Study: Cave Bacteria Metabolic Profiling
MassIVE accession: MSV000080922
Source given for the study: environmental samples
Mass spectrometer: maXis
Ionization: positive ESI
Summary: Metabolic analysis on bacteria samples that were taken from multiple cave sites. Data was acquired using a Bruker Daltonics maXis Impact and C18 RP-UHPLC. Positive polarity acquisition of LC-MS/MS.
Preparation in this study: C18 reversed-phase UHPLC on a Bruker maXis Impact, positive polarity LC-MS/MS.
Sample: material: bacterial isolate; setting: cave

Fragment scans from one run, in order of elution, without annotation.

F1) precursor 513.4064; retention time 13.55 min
m/z 202.037; 80 | 219.023; 89 | 256.263; 131 | 283.261; 227 | 299.190; 80 | 341.180; 86 | 343.218; 193 | 381.290; 81 | 447.222; 87 | 513.405; 1000

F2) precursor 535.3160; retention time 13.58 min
m/z 111.040; 128 | 218.080; 117 | 237.152; 113 | 263.045; 143 | 271.153; 124 | 301.206; 156 | 342.249; 128 | 475.205; 115 | 489.313; 128 | 535.316; 1000

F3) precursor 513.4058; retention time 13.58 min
m/z 83.087; 131 | 151.077; 115 | 255.051; 118 | 256.260; 228 | 283.262; 124 | 284.303; 117 | 309.111; 133 | 327.214; 124 | 343.225; 230 | 513.404; 1000

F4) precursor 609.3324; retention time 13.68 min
m/z 147.121; 114 | 233.077; 211 | 281.149; 100 | 301.208; 102 | 327.221; 129 | 339.102; 92 | 406.328; 125 | 606.677; 157 | 607.525; 114 | 609.331; 1000

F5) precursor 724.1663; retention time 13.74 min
m/z 215.146; 691 | 373.223; 432 | 380.743; 444 | 438.285; 691 | 438.784; 412 | 467.291; 642 | 467.801; 457 | 545.363; 601 | 670.947; 407 | 685.422; 1000

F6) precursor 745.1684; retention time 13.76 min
m/z 373.215; 128 | 409.771; 142 | 438.297; 155 | 467.310; 203 | 563.369; 249 | 679.444; 116 | 725.395; 129 | 725.822; 181 | 735.696; 119 | 745.168; 1000

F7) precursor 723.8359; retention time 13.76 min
m/z 186.127; 884 | 233.172; 1000 | 327.219; 732 | 331.199; 688 | 350.205; 761 | 438.275; 710 | 467.308; 833 | 554.365; 978 | 685.428; 978 | 721.498; 674

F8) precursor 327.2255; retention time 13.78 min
m/z 98.957; 60 | 210.883; 66 | 215.890; 108 | 217.882; 79 | 230.861; 71 | 233.893; 116 | 238.875; 84 | 243.885; 124 | 325.208; 126 | 327.227; 1000

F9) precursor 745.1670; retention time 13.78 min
m/z 467.804; 153 | 496.314; 170 | 496.824; 155 | 497.329; 245 | 612.897; 148 | 715.719; 148 | 725.477; 281 | 731.540; 180 | 739.899; 146 | 745.173; 1000

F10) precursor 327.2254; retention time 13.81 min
m/z 138.101; 71 | 186.217; 74 | 210.882; 99 | 222.852; 87 | 230.859; 78 | 233.899; 122 | 234.899; 73 | 269.191; 77 | 325.208; 130 | 327.225; 1000

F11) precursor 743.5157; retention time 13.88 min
m/z 175.132; 1000 | 255.052; 685 | 380.258; 833 | 409.259; 720 | 409.759; 744 | 438.285; 750 | 447.295; 780 | 467.301; 929 | 554.365; 702 | 679.446; 744

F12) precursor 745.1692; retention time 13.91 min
m/z 117.090; 59 | 273.184; 64 | 313.199; 71 | 438.285; 65 | 448.287; 67 | 467.299; 83 | 496.318; 57 | 496.828; 67 | 554.364; 80 | 745.169; 1000

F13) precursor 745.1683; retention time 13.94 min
m/z 117.090; 53 | 438.283; 81 | 447.285; 53 | 496.830; 50 | 545.363; 55 | 554.357; 51 | 554.874; 58 | 563.371; 52 | 679.449; 62 | 745.171; 1000

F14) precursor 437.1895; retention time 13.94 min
m/z 152.102; 79 | 194.164; 83 | 267.114; 71 | 272.094; 84 | 284.100; 77 | 293.201; 76 | 294.062; 76 | 371.175; 72 | 435.312; 176 | 437.188; 1000

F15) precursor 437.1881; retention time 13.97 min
m/z 80.953; 133 | 83.084; 132 | 162.991; 120 | 168.043; 123 | 184.884; 198 | 184.983; 167 | 185.010; 125 | 229.914; 125 | 435.319; 376 | 437.189; 1000
